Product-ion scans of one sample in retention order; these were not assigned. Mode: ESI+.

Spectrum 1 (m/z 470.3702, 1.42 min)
Peak m/z|Relative
96.0811|27
114.0915|100
209.1646|38
227.1750|81
228.1788|20
244.2014|40
322.2484|30
340.2577|31
357.2854|39
470.3696|31

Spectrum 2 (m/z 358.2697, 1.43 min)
Peak m/z|Relative
96.0809|7
114.0915|100
131.1177|6
132.1018|6
209.1645|7
227.1754|38
228.1590|34
245.1857|13
340.2592|7
358.2694|7

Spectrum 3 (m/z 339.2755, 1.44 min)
Peak m/z|Relative
69.0706|1
96.0812|14
113.1077|4
114.0915|36
150.9508|1
209.1647|11
226.1915|4
227.1755|16
322.2491|3
339.2751|100

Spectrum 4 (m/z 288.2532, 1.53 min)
Peak m/z|Relative
62.0607|30
69.0704|10
84.0812|7
102.0916|44
123.1166|3
148.1333|6
184.1695|39
188.1643|21
202.1799|35
288.2529|100

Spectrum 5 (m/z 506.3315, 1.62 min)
Peak m/z|Relative
137.9462|1
193.9201|1
291.9359|1
412.1703|1
506.3309|100

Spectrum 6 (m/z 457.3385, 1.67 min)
Peak m/z|Relative
96.0811|9
114.0915|100
131.1181|12
227.1750|44
228.1594|16
244.2019|16
340.2602|16
357.2858|9
439.3260|17
440.3154|9

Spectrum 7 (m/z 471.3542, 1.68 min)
Peak m/z|Relative
114.0915|100
209.1643|47
227.1753|57
228.1589|73
245.1856|45
322.2477|32
341.2410|36
358.2693|46
453.3409|26
471.3534|44

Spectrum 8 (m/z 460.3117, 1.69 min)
Peak m/z|Relative
63.8833|2
63.9798|41
79.0215|3
87.0443|4
89.0601|100
133.0858|42
177.1130|3
364.3557|3

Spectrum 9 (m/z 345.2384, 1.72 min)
Peak m/z|Relative
66.0003|4
83.0492|2
96.0810|6
114.0915|100
115.0755|2
132.1020|16
227.1745|8
228.1592|52
245.1858|14
327.2272|19

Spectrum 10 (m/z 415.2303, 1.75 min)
Peak m/z|Relative
89.0600|18
162.1368|3
196.8583|3
314.9728|4
415.2297|100

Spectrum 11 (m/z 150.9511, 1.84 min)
Peak m/z|Relative
61.0113|100
67.9354|9
72.9376|20
102.9304|11
105.9634|15
120.9406|45
128.0193|8
135.9276|18
138.9511|13
150.9509|37

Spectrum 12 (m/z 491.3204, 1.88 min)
Peak m/z|Relative
63.7250|13
326.1314|1
334.1843|1
491.3203|100

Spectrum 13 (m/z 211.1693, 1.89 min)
Peak m/z|Relative
69.0705|27
95.0859|31
109.1013|100
123.0806|21
133.1012|27
135.1170|50
137.0962|25
175.1480|23
187.9161|25
193.1584|19

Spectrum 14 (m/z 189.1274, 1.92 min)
Peak m/z|Relative
79.0215|13
119.0856|17
144.9472|19
145.1013|21
147.1169|37
156.0933|38
159.1167|16
171.1167|78
174.1039|12
189.1273|100

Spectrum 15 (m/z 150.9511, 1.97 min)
Peak m/z|Relative
61.0113|100
67.9353|10
72.9376|20
105.9631|20
109.0148|10
120.9405|44
128.0191|11
135.9275|23
138.9510|16
150.9510|38

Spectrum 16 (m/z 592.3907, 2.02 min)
Peak m/z|Relative
89.0602|100
91.0235|7
133.0858|37
159.9910|7
340.9511|6
430.2309|7
526.6680|7
541.4808|7

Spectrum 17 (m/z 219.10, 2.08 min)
Peak m/z|Relative
61.0114|30
134.9561|33
150.9512|29
152.9668|13
157.0110|63
159.0065|100
168.9613|6
192.9616|51
200.9991|5
219.1002|20

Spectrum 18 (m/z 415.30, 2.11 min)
Peak m/z|Relative
113.1076|3
114.0916|100
115.0949|11
132.1020|5
209.1648|4
227.1752|6
228.1593|26
229.1626|6
245.1857|7
341.2413|6

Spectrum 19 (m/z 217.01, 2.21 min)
Peak m/z|Relative
61.0113|16
63.9163|6
83.0497|4
101.0601|3
111.0443|9
139.0000|7
155.0702|15
157.0109|100
173.0808|6
174.9847|5

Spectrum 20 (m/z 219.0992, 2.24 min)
Peak m/z|Relative
61.0112|7
133.1014|2
134.9564|15
150.9508|12
152.9665|6
157.0112|14
159.0070|22
174.9516|3
192.9621|12
219.0992|100

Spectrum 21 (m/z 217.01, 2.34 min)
Peak m/z|Relative
61.0113|11
111.0442|4
114.0915|31
115.0948|2
139.0000|8
155.0701|7
157.0109|100
173.0803|3
174.9848|3
199.0034|2

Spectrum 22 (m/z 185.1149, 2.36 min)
Peak m/z|Relative
61.0114|8
79.0214|8
111.0801|8
114.9561|10
115.9643|10
116.9719|14
117.9796|27
126.9550|9
134.9200|11
185.1150|100

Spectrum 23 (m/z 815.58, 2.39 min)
Peak m/z|Relative
64.0742|1
64.0780|5
214.9376|1
815.5801|100

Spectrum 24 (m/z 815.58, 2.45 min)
Peak m/z|Relative
142.8461|1
155.8644|1
353.1226|1
359.7032|1
688.2439|1
749.1585|1
815.5798|100

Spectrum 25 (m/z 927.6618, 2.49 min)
Peak m/z|Relative
927.6613|100

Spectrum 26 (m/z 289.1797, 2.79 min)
Peak m/z|Relative
109.0650|27
135.0806|9
145.1008|11
147.0805|9
205.1223|9
215.1055|8
229.1589|22
233.1168|100
271.1682|13
289.1798|10

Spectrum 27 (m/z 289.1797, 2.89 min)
Peak m/z|Relative
57.0706|10
109.0648|34
145.1005|21
147.0805|10
159.1169|12
173.0963|12
215.1062|13
229.1590|11
233.1171|100
289.1787|13

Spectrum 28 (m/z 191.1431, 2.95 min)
Peak m/z|Relative
71.0497|28
107.0857|63
109.1013|57
121.1012|52
131.0854|37
133.1011|31
135.0802|27
147.1166|27
173.1323|53
191.1428|100

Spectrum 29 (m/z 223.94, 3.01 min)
Peak m/z|Relative
55.9350|13
62.0191|100
71.9298|15
90.9480|14
93.0701|11
137.0116|11
155.9745|21
165.0065|25
165.0546|17
177.9559|18

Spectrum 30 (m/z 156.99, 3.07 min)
Peak m/z|Relative
74.9380|21
78.9975|17
92.9484|7
97.0079|34
106.9922|88
115.9642|67
116.0053|6
125.0025|100
126.9555|8
133.9744|11

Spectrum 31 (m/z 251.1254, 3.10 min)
Peak m/z|Relative
78.1027|5
81.0704|10
93.0701|7
95.0855|10
107.0857|9
233.1526|7
251.1245|100

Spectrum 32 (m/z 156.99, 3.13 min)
Peak m/z|Relative
53.9397|7
74.9380|20
78.9974|18
97.0079|30
106.9922|89
115.9641|62
116.0054|6
125.0025|100
126.9554|9
133.9744|11

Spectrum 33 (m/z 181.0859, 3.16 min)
Peak m/z|Relative
84.9601|10
121.0648|57
123.0806|8
138.0673|26
151.0751|100
153.0908|75
157.0106|13
166.0621|24
174.9844|10
181.0857|15

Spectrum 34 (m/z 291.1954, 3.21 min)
Peak m/z|Relative
67.0548|44
81.0702|49
93.0705|49
107.0491|56
107.0855|43
119.0857|38
135.0802|100
145.1012|35
149.0958|48
291.1948|68

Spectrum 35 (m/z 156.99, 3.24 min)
Peak m/z|Relative
74.9380|24
78.9974|17
92.9484|8
97.0078|30
106.9921|92
115.9641|73
116.0053|6
125.0025|100
126.9554|8
133.9744|14

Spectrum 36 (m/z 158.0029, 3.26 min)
Peak m/z|Relative
55.9350|22
78.9974|20
90.9480|5
97.0078|30
106.9921|100
115.9641|11
125.0025|99
128.9506|26
135.9451|13
146.9610|8

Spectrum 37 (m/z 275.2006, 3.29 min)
Peak m/z|Relative
81.0703|39
91.0546|40
93.0701|31
95.0857|33
105.0700|73
107.0857|38
119.0855|68
133.1011|100
147.1165|61
275.1998|94

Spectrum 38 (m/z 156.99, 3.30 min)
Peak m/z|Relative
61.0113|6
74.9380|24
78.9975|15
92.9485|7
97.0079|31
106.9922|89
115.9642|74
125.0025|100
126.9555|8
133.9744|13

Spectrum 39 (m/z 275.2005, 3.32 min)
Peak m/z|Relative
81.0703|44
91.0547|44
93.0701|40
95.0858|34
105.0701|87
107.0858|36
119.0855|70
133.1011|100
147.1167|63
275.2001|63

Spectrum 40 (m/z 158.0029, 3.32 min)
Peak m/z|Relative
55.9351|20
74.9381|6
78.9975|18
97.0079|30
106.9922|100
115.9642|12
125.0025|98
128.9507|26
135.9452|12
146.9612|7

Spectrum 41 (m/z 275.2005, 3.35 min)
Peak m/z|Relative
81.0703|45
91.0546|45
93.0703|38
95.0858|35
105.0702|77
107.0858|36
119.0856|67
133.1011|100
147.1166|68
275.2003|94

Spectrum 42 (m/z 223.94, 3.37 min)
Peak m/z|Relative
55.9350|12
62.0191|100
71.9298|18
90.9479|10
93.0704|12
121.0647|10
155.9745|32
165.0063|22
165.0541|17
177.9563|20

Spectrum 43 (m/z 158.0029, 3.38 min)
Peak m/z|Relative
55.9351|22
74.9381|5
78.9975|19
97.0079|31
106.9922|100
115.9642|12
125.0026|98
128.9508|27
135.9453|12
146.9612|7

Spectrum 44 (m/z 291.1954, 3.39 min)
Peak m/z|Relative
81.0702|37
93.0700|36
107.0491|52
107.0857|39
119.0858|37
133.1010|36
135.0804|100
149.0958|35
273.1845|43
291.1950|73

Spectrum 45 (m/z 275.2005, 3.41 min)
Peak m/z|Relative
67.0548|42
81.0703|47
91.0546|47
95.0858|38
105.0701|93
119.0857|91
133.1011|91
145.1008|40
147.1166|83
275.2001|100

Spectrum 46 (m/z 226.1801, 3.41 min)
Peak m/z|Relative
81.0703|65
83.0860|88
93.0704|29
95.0858|53
97.1014|49
107.0858|51
121.1012|39
163.1477|51
180.1744|100
226.1800|32

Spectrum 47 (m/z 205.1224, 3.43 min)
Peak m/z|Relative
64.9812|20
84.9601|24
105.0701|18
119.0856|30
121.1012|22
145.1011|100
147.0802|85
163.1116|66
187.1118|17
205.1221|14

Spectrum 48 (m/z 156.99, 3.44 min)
Peak m/z|Relative
53.9397|6
74.9380|24
78.9974|18
92.9484|7
97.0078|33
106.9921|86
115.9641|72
125.0025|100
126.9554|8
133.9744|13

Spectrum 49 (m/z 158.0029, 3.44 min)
Peak m/z|Relative
55.9350|19
74.9380|5
78.9975|20
97.0079|30
106.9921|98
115.9642|14
125.0025|100
128.9507|24
135.9452|12
146.9611|7

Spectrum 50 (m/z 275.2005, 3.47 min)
Peak m/z|Relative
63.9300|86
81.0704|35
91.0546|46
93.0703|38
95.0859|32
105.0702|87
119.0856|76
133.1012|90
147.1166|100
275.2005|88

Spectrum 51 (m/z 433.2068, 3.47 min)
Peak m/z|Relative
55.0549|6
83.0496|9
101.0599|3
111.0443|24
127.0755|7
129.0546|4
155.0701|100
156.0734|5
173.0807|20
217.1069|9

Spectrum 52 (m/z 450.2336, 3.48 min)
Peak m/z|Relative
55.0549|2
63.9814|12
83.0496|4
111.0442|11
155.0701|100
156.0735|4
173.0807|24
217.1070|16
389.1798|4
433.2061|5

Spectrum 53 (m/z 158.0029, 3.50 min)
Peak m/z|Relative
55.9351|20
78.9975|20
97.0079|30
106.9922|100
115.9642|11
117.9595|5
125.0026|90
128.9508|22
135.9453|11
146.9612|5

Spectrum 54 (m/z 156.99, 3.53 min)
Peak m/z|Relative
53.9397|6
74.9380|22
78.9974|18
92.9484|7
97.0078|33
106.9921|90
115.9641|77
125.0025|100
126.9553|8
133.9745|13

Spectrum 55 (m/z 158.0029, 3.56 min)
Peak m/z|Relative
55.9351|21
78.9975|20
97.0079|31
106.9921|100
115.9642|12
117.9596|5
125.0025|98
128.9507|26
135.9452|12
146.9611|7

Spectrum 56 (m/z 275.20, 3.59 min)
Peak m/z|Relative
81.0702|53
91.0544|38
95.0856|40
105.0701|78
119.0855|83
131.0854|32
133.1011|100
145.1008|36
147.1164|60
275.2003|68

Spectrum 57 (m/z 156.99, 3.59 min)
Peak m/z|Relative
53.9397|5
74.9380|25
78.9974|16
92.9484|8
97.0079|30
106.9922|85
115.9642|76
125.0025|100
126.9554|8
133.9745|14

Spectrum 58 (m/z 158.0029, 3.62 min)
Peak m/z|Relative
55.9351|19
78.9975|20
97.0079|29
106.9921|100
115.9642|12
117.9595|6
125.0025|99
128.9507|24
135.9451|11
146.9611|6

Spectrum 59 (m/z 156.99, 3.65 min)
Peak m/z|Relative
53.9398|5
74.9380|23
78.9975|17
92.9485|9
97.0079|34
106.9922|85
115.9642|75
125.0025|100
126.9553|7
133.9745|15

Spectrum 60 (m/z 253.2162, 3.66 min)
Peak m/z|Relative
55.0549|38
67.0548|44
69.0705|100
81.0703|86
83.0859|71
95.0858|86
97.1016|54
109.1014|49
121.1013|48
135.1168|56

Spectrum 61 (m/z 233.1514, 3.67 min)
Peak m/z|Relative
95.0857|5
109.1013|6
119.0854|8
121.1009|6
131.0853|7
133.1014|5
145.1010|16
173.1324|6
227.9555|7
233.1513|100

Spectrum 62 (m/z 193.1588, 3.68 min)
Peak m/z|Relative
81.0703|19
93.0702|49
95.0857|19
107.0857|51
109.0650|15
119.0855|20
133.1010|26
135.1168|100
175.1480|34
193.1586|26

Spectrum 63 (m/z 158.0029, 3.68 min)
Peak m/z|Relative
55.9351|17
78.9976|21
97.0080|28
106.9923|100
115.9643|15
117.9597|7
125.0027|90
128.9509|22
135.9453|11
146.9613|6

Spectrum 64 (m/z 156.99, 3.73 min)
Peak m/z|Relative
53.9398|6
74.9381|26
78.9975|17
92.9485|8
97.0079|31
106.9922|87
115.9642|88
125.0026|100
126.9554|6
133.9746|15

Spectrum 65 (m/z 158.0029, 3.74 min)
Peak m/z|Relative
55.9351|17
74.9380|6
78.9975|20
97.0079|29
106.9922|100
115.9642|14
117.9596|6
125.0025|97
128.9507|22
135.9453|10

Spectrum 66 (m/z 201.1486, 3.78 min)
Peak m/z|Relative
57.0342|24
57.0705|100
67.0548|7
89.0600|13
103.0757|5
109.1013|10
127.1117|19
145.1222|9
155.9745|4
201.1480|14

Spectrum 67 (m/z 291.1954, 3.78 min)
Peak m/z|Relative
81.0703|18
95.0855|16
109.0649|16
111.0806|31
135.0805|22
145.1013|18
149.0963|16
151.0753|100
189.1271|36
207.1377|64

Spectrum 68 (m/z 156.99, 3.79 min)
Peak m/z|Relative
53.9398|5
74.9380|29
78.9974|16
92.9484|8
97.0079|32
106.9921|92
115.9641|92
125.0025|100
126.9553|7
133.9745|15

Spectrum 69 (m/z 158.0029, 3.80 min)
Peak m/z|Relative
55.9351|18
74.9380|6
78.9975|20
97.0079|30
106.9922|100
115.9642|15
117.9596|6
125.0026|97
128.9508|21
135.9453|10

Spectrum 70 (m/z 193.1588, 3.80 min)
Peak m/z|Relative
95.0859|22
105.0702|27
107.0858|64
111.0806|26
119.0858|30
133.1012|41
135.1168|100
137.0957|23
175.1480|70
193.1585|67

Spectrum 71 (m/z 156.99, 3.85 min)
Peak m/z|Relative
53.9397|5
74.9380|28
78.9975|16
92.9484|9
97.0079|31
106.9922|88
115.9642|92
125.0025|100
126.9554|7
133.9745|16

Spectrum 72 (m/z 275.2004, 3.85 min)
Peak m/z|Relative
81.0704|49
91.0545|47
93.0704|33
105.0701|78
107.0855|45
119.0857|72
133.1010|100
137.0596|35
147.1167|74
275.2004|81

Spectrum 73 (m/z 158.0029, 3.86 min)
Peak m/z|Relative
55.9351|17
74.9380|6
78.9975|20
97.0079|29
106.9922|100
115.9642|16
117.9596|7
125.0026|96
128.9508|21
135.9453|10

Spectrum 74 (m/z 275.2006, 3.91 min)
Peak m/z|Relative
91.0547|41
93.0703|28
95.0861|27
105.0702|85
107.0859|28
119.0857|75
133.1013|100
145.1012|31
147.1168|79
275.2006|87

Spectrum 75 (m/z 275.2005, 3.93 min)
Peak m/z|Relative
81.0704|40
91.0547|49
93.0702|33
95.0859|44
105.0702|91
119.0857|79
133.1012|100
145.1012|35
147.1168|80
275.2002|77

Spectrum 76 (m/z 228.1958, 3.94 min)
Peak m/z|Relative
55.0549|20
67.0548|32
69.0706|27
81.0703|50
83.0861|49
95.0859|100
97.1013|22
109.1014|65
175.1478|17
212.0653|33

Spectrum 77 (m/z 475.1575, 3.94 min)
Peak m/z|Relative
57.9372|1
63.9390|3
63.9425|17
119.0864|1
274.0713|1
302.2852|1
421.3315|1
475.1570|100

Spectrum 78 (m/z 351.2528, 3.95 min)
Peak m/z|Relative
81.0704|60
93.0702|75
95.0859|62
107.0858|69
119.0857|77
133.1011|82
135.1167|68
147.1166|94
161.1323|60
259.2053|100

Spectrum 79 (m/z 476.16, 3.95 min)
Peak m/z|Relative
68.0845|6
79.0549|8
154.1129|7
476.1627|100

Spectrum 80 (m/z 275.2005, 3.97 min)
Peak m/z|Relative
81.0703|33
91.0546|45
93.0702|31
95.0859|38
105.0701|88
119.0856|78
133.1012|100
145.1010|32
147.1167|81
275.2002|96

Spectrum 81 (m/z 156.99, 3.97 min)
Peak m/z|Relative
74.9381|29
78.9975|16
92.9484|9
97.0079|30
102.0917|5
106.9922|87
115.9642|90
125.0026|100
126.9554|6
133.9745|17

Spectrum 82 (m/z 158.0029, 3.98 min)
Peak m/z|Relative
55.9351|15
78.9975|21
97.0079|25
102.0917|9
106.9922|100
115.9642|15
117.9597|7
125.0026|87
128.9508|19
135.9453|10

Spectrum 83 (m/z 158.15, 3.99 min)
Peak m/z|Relative
55.9351|21
78.9975|20
97.0079|30
102.0916|8
106.9921|100
117.9595|10
125.0025|96
128.9507|27
135.9452|12
158.1537|20

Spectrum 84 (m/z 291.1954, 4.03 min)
Peak m/z|Relative
79.0547|35
81.0704|54
107.0858|36
109.0650|45
117.0699|31
119.0857|53
131.0855|36
135.0804|100
145.1011|41
147.0803|50

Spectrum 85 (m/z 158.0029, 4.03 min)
Peak m/z|Relative
55.9351|14
78.9975|21
97.0079|27
102.0916|7
106.9922|100
115.9642|17
117.9596|7
125.0025|91
128.9507|18
135.9453|9

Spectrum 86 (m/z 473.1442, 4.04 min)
Peak m/z|Relative
149.0232|100
175.0388|17
193.0494|55
341.0652|59
342.0680|6
359.0759|32
385.0913|59
386.0941|8
429.1177|27
473.1439|8

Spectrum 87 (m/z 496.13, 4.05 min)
Peak m/z|Relative
79.0548|30
81.0706|37
85.0288|35
93.0704|36
95.0858|28
157.1007|29
159.1166|37
171.1172|35
467.8349|29
496.1252|100

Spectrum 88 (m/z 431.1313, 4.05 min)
Peak m/z|Relative
56.0102|3
79.0219|5
114.0915|4
123.1167|5
431.1307|100

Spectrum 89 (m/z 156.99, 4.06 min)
Peak m/z|Relative
53.9398|5
74.9381|31
78.9975|16
92.9484|11
97.0079|31
106.9922|86
115.9642|100
125.0025|98
126.9553|5
133.9745|18

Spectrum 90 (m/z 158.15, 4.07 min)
Peak m/z|Relative
55.9351|20
78.9975|19
97.0079|34
106.9921|99
117.9595|8
125.0025|100
128.9507|25
135.9452|12
146.9611|7
158.1537|14

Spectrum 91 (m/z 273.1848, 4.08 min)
Peak m/z|Relative
109.0650|43
131.0854|36
145.1011|75
157.1010|57
161.0959|49
171.1166|34
203.1063|73
213.1634|69
231.1745|54
273.1844|100

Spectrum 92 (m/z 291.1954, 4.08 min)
Peak m/z|Relative
57.0342|100
67.0548|42
81.0704|34
91.0546|47
105.0700|35
109.0650|47
117.0700|35
131.0856|39
135.0804|61
145.1009|34

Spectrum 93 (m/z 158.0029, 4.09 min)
Peak m/z|Relative
55.9351|15
74.9380|5
78.9975|20
97.0079|28
106.9922|100
115.9642|15
117.9596|7
125.0025|88
128.9507|18
135.9453|10

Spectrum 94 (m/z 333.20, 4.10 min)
Peak m/z|Relative
64.9863|33
64.9918|5
80.0239|8
113.9634|6
182.8324|6
217.1203|25
286.8515|8
288.2303|5
301.1767|100
333.2035|11

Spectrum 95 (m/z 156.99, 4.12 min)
Peak m/z|Relative
53.9398|4
74.9381|28
78.9975|17
92.9485|8
97.0080|30
106.9922|88
115.9643|94
125.0026|100
126.9554|6
133.9746|17

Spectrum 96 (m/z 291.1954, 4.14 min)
Peak m/z|Relative
55.0549|41
67.0548|36
79.0546|50
81.0704|62
97.1014|50
107.0857|42
119.0856|100
131.0855|37
145.1010|45
147.0802|85

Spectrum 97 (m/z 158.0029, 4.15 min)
Peak m/z|Relative
55.9351|16
74.9381|7
78.9975|21
97.0079|31
106.9922|100
115.9642|20
117.9597|8
125.0026|99
128.9508|19
135.9453|9

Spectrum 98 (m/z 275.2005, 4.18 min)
Peak m/z|Relative
81.0703|49
91.0546|50
93.0703|41
95.0860|36
105.0701|89
107.0857|49
119.0856|82
133.1011|100
147.1167|62
275.2001|88

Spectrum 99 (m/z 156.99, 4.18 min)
Peak m/z|Relative
53.9397|4
74.9380|33
78.9975|14
92.9484|10
97.0079|26
106.9922|74
115.9642|100
125.0025|87
126.9554|5
133.9746|16

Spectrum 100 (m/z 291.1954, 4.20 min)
Peak m/z|Relative
79.0546|34
81.0704|42
93.0702|35
109.0652|36
119.0856|36
131.0855|31
135.0803|100
147.0803|35
149.0961|36
291.1940|59

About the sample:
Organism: Euphorbiaceae
Instrument: Q-Exactive Plus
Preparation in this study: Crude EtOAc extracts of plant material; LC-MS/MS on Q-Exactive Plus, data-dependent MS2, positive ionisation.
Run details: method: Q-Exactive Plus, ddMS2, positive mode; setting: New Caledonia; extract: ethyl acetate; material: plant crude extract
Dataset: New Caledonian Euphorbiaceae part2
